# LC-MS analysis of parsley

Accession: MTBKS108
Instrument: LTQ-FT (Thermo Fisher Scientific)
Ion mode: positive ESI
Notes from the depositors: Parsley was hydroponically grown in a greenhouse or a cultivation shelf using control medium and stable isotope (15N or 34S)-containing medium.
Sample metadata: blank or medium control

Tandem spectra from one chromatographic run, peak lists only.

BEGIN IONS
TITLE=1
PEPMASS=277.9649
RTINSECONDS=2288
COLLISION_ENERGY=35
127.976 2
137.054 2
141.169 3
155.090 2
161.106 2
164.161 1
165.014 3
166.842 4
172.182 1
172.990 1
174.148 4
175.007 2
176.205 5
188.183 1
208.166 4
209.129 2
215.013 2
215.887 2
217.269 2
220.108 8
221.163 3
229.135 2
233.263 4
235.191 100
236.254 27
236.993 92
241.008 3
242.251 4
249.789 5
254.086 1
254.904 5
257.169 4
259.068 9
260.288 16
END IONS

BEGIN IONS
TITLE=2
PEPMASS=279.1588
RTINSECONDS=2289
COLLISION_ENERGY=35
113.007 3
137.109 1
149.052 50
167.039 35
191.973 1
199.079 1
201.095 3
202.923 3
205.060 100
219.257 3
220.947 2
222.741 2
234.853 1
238.024 10
243.128 4
251.070 7
258.845 4
261.009 16
269.050 3
276.143 1
END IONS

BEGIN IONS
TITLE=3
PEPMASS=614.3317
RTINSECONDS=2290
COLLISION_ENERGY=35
341.055 10
352.381 35
416.721 13
455.109 52
520.954 35
526.372 9
528.198 8
547.188 11
550.943 8
568.111 100
568.888 9
572.852 37
581.732 57
585.174 29
586.790 7
595.859 6
597.258 22
598.915 12
END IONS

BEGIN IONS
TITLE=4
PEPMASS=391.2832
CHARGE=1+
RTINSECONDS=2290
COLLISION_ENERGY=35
148.958 100
149.843 39
166.976 24
168.052 17
183.158 3
196.016 2
216.064 2
219.176 7
278.883 24
279.986 11
288.346 1
302.884 7
310.904 8
327.980 7
329.136 1
336.151 2
339.386 5
346.942 10
347.988 2
349.235 3
350.829 3
355.885 5
356.935 7
362.125 3
363.892 3
368.379 12
371.332 4
373.786 4
375.267 6
END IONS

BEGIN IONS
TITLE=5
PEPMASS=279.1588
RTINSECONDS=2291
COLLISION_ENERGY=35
113.036 2
149.019 51
153.066 1
161.202 2
166.967 44
170.959 1
175.041 2
185.123 2
188.961 1
201.137 4
202.091 4
204.239 17
204.978 100
207.027 1
216.841 2
221.094 2
232.785 2
235.128 9
237.205 6
237.987 6
250.895 2
256.007 2
261.024 15
263.114 2
END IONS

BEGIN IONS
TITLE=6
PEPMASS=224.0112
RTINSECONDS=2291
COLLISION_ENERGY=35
95.986 2
101.078 1
121.093 1
144.932 1
151.080 2
151.996 6
153.167 5
164.832 2
166.102 2
166.964 2
170.223 1
182.938 100
187.867 2
189.194 2
194.908 3
196.226 5
200.920 5
205.206 2
207.179 12
208.119 8
END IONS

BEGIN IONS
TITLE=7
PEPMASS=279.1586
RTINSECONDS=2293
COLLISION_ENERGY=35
122.951 2
148.890 35
166.938 36
201.023 6
204.867 100
235.201 1
237.843 21
251.163 2
255.740 2
261.011 14
261.948 3
263.109 5
264.054 3
270.092 3
END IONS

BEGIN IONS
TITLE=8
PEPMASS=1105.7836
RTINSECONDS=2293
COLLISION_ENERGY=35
892.471 100
1042.278 61
1059.704 74
END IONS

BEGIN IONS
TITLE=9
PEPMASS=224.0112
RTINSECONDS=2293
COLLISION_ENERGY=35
96.032 1
125.073 2
150.101 1
152.049 5
153.088 9
154.181 2
165.915 2
178.065 3
179.813 2
181.917 2
182.895 100
195.112 2
196.120 1
196.973 2
201.064 7
207.157 11
208.051 10
208.977 1
217.194 2
END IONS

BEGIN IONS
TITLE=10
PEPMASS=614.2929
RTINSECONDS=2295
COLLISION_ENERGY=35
357.350 4
371.230 7
376.112 12
391.076 20
403.069 7
463.539 6
480.183 50
516.432 14
545.808 9
551.707 23
552.897 34
567.670 25
569.749 20
572.934 75
578.982 11
583.158 9
587.266 57
594.240 5
595.003 25
596.161 100
597.314 30
601.320 90
END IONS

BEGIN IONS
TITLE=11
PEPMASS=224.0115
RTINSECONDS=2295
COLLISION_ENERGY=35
108.971 2
110.134 1
137.078 2
149.025 2
152.089 9
153.160 9
164.980 3
166.192 2
178.135 6
180.051 2
183.031 100
195.139 4
200.828 9
203.080 4
205.214 3
206.170 4
207.128 34
208.118 6
209.152 2
END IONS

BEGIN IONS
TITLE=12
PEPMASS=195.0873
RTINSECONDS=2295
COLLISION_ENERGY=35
89.057 5
110.016 3
123.885 1
133.001 6
138.034 100
150.954 6
151.904 1
153.008 2
153.952 4
163.193 4
173.913 2
177.148 11
END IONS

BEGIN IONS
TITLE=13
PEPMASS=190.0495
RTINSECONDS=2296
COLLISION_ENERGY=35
95.066 1
144.841 3
147.101 5
148.998 100
162.073 1
164.868 2
166.915 3
169.018 8
171.913 19
173.027 4
END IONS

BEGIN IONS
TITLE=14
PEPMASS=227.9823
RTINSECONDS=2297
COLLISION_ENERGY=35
167.124 8
168.140 6
186.881 100
204.855 1
210.052 2
END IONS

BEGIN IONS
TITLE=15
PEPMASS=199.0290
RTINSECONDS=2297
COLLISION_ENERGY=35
67.021 4
68.986 10
69.989 2
70.981 4
71.942 4
78.989 5
80.982 10
82.984 19
84.050 2
84.949 2
85.971 3
93.099 10
95.052 11
96.085 3
97.035 18
98.029 2
100.052 6
106.924 14
109.119 2
111.110 10
114.062 7
121.050 13
122.128 1
124.074 3
125.041 4
128.100 7
135.037 2
139.066 2
142.048 1
154.157 1
156.178 2
157.931 100
163.157 4
180.052 4
181.052 6
END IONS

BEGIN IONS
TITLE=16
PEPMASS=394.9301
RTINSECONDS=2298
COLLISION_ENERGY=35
122.972 4
149.039 4
158.927 8
198.247 12
245.823 2
247.100 5
261.203 9
264.896 13
276.152 9
290.227 7
295.202 10
311.026 7
322.900 9
329.336 7
336.311 4
339.069 27
350.981 16
353.208 11
353.938 43
358.742 22
369.086 10
376.176 21
377.177 100
381.458 33
END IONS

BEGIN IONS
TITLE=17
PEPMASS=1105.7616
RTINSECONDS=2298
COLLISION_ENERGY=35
1090.582 100
END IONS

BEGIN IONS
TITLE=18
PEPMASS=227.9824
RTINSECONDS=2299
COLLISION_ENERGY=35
167.100 7
168.140 4
186.949 100
END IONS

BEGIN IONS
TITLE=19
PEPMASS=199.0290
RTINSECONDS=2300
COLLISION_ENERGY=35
67.005 4
69.019 12
70.034 1
70.932 2
79.003 5
80.979 14
82.016 2
83.042 18
84.078 2
84.973 2
86.004 5
92.952 8
94.973 11
96.997 16
99.051 3
100.025 8
106.959 11
108.128 2
109.107 3
110.029 1
111.018 11
121.050 10
123.074 3
124.113 2
125.093 6
128.137 5
135.053 2
138.085 2
139.067 2
142.090 2
156.111 3
157.935 100
163.055 3
171.095 1
180.184 4
181.199 6
END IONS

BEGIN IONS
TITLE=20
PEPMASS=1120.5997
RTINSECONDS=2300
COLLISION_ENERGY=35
790.174 30
890.147 100
1033.587 33
1060.346 58
1074.015 49
1105.316 21
END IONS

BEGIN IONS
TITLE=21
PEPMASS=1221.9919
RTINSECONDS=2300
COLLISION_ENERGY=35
654.224 3
654.952 1
677.880 1
746.010 6
759.144 1
765.724 2
767.174 1
778.052 15
778.694 4
847.261 4
858.021 3
866.105 1
878.167 19
879.304 9
890.093 9
891.589 5
977.985 11
979.201 1
990.208 68
1070.325 3
1090.176 100
1091.070 8
1202.190 3
1204.378 2
END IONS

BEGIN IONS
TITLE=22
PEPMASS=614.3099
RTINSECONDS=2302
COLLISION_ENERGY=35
337.339 5
449.943 6
513.843 8
522.546 14
538.396 20
540.712 23
551.864 5
556.985 7
571.249 14
579.084 13
595.902 31
598.691 100
599.785 13
END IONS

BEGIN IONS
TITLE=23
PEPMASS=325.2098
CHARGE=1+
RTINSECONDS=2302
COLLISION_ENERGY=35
212.201 3
213.114 2
268.137 42
269.180 100
307.013 2
309.304 1
END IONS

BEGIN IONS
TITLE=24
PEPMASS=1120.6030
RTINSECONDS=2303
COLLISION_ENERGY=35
890.272 58
990.117 79
1053.847 85
1060.255 65
1074.303 95
1102.660 100
END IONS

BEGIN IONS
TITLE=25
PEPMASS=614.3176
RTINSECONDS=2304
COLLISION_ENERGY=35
292.969 5
390.474 14
455.543 11
479.020 43
511.301 28
522.102 63
537.082 14
542.904 42
568.004 67
569.091 52
571.760 66
573.069 12
578.133 18
585.830 16
595.900 42
597.442 100
612.779 31
END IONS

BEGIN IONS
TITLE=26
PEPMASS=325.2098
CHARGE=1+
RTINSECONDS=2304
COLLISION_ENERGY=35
212.235 2
213.113 3
268.161 37
269.164 100
284.025 1
307.039 2
END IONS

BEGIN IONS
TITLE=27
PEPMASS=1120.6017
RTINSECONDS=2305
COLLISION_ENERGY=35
765.973 100
989.871 79
1117.523 37
END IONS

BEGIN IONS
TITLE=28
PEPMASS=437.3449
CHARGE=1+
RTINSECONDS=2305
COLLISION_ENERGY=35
158.199 2
236.121 1
259.012 3
283.091 19
287.269 2
302.846 2
349.366 4
356.231 5
371.720 3
389.173 2
391.174 56
392.106 100
392.805 3
393.800 2
395.772 22
413.406 10
414.285 3
418.802 15
420.382 5
430.127 7
END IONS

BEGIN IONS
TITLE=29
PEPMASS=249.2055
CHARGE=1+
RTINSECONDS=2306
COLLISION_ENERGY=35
101.041 6
114.874 26
117.088 12
132.934 1
158.807 1
161.068 1
173.054 100
175.049 6
188.142 1
193.076 4
203.054 7
207.101 2
207.931 5
221.107 4
231.109 8
237.982 1
END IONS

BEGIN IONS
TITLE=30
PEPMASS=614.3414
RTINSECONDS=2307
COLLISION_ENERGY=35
346.278 8
419.019 10
453.785 33
457.856 6
462.160 21
470.280 13
511.663 17
517.606 93
528.041 4
558.329 3
561.329 12
568.607 34
570.593 19
571.872 7
573.161 24
578.163 39
591.823 26
592.625 11
596.071 100
597.096 10
601.148 26
602.193 43
606.631 24
609.949 23
END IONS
